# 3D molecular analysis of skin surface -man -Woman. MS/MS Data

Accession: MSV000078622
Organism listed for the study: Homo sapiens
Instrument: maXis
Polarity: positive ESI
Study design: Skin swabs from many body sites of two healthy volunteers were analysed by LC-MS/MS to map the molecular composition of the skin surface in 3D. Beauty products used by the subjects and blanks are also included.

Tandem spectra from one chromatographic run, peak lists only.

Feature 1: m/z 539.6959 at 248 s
[
124.081   390
133.086   883
177.113   637
199.125   383
213.800   404
221.135   753
243.151   999
265.165   622
295.689   424
323.866   390
331.198   479
362.972   479
380.142   376
402.991   479
469.029   465
489.492   684
506.300   493
510.005   595
518.284   397
527.310   459
537.321   397
538.075   376
]

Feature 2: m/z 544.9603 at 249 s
[
102.065   444
133.083   527
177.109   814
199.119   916
209.064   462
243.153   527
254.147   472
260.008   592
265.159   481
266.055   453
271.165   527
279.102   444
324.192   592
375.204   444
395.232   481
424.464   444
486.332   527
525.172   453
526.305   518
538.319   601
542.570   509
543.298   999
]

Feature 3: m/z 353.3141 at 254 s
[
87.115   345
151.014   604
185.076   666
199.847   579
234.133   432
262.229   419
264.285   99
281.000   567
281.070   542
314.305   444
337.320   432
350.090   419
350.190   148
350.838   123
351.173   530
351.209   999
351.245   395
]

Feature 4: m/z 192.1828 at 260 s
[
101.948   629
109.104   832
110.974   870
119.052   999
128.988   684
131.000   740
131.087   870
132.123   832
135.001   814
137.991   999
138.972   870
144.953   795
147.115   610
148.014   481
148.950   315
149.967   703
161.061   721
164.994   795
175.144   610
176.154   592
183.081   925
190.159   536
]

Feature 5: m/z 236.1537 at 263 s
[
115.080   626
117.885   186
125.095   759
132.004   426
132.991   599
189.016   613
193.123   493
199.132   999
199.214   253
204.157   706
208.044   360
217.147   413
227.915   386
234.121   360
234.151   400
234.185   626
]

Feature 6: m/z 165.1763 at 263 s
[
95.086   245
96.023   271
109.065   152
111.116   999
112.121   245
121.100   377
125.017   423
125.982   245
128.990   192
135.104   397
136.935   66
138.125   370
148.084   291
]

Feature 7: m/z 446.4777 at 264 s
[
108.994   634
177.108   761
189.046   571
210.947   698
284.167   729
309.964   999
329.140   650
333.167   650
344.218   555
359.248   555
366.015   761
393.202   618
411.209   587
411.336   951
412.267   603
412.321   603
413.318   904
425.177   888
427.190   603
429.253   682
430.346   682
435.164   666
]

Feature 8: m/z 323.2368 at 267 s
[
77.094   910
111.995   981
220.101   660
244.067   678
254.998   820
263.119   642
267.049   767
276.155   375
277.114   874
281.180   500
285.285   785
286.908   785
289.177   624
293.190   731
305.128   464
319.865   731
321.108   749
321.197   999
]

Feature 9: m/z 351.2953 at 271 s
[
86.978   579
95.086   619
107.083   320
129.941   120
189.052   999
212.029   380
213.039   759
225.169   120
236.009   879
257.980   799
307.901   500
310.017   799
330.962   779
336.078   959
348.993   799
349.200   619
349.269   639
]

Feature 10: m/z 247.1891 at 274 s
[
207.058   864
245.093   999
]

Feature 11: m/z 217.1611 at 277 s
[
80.951   117
128.977   470
157.051   999
174.936   509
177.005   411
177.219   196
178.002   940
183.901   842
215.009   724
215.056   920
215.103   626
]

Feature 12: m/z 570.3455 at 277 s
[
107.902   509
133.085   772
146.108   581
190.115   518
199.127   999
232.134   618
243.154   490
265.167   599
303.185   527
310.195   472
364.825   581
396.697   754
413.298   545
448.835   572
461.955   481
475.003   563
513.210   481
548.752   572
555.616   545
566.455   636
566.787   672
567.042   527
]
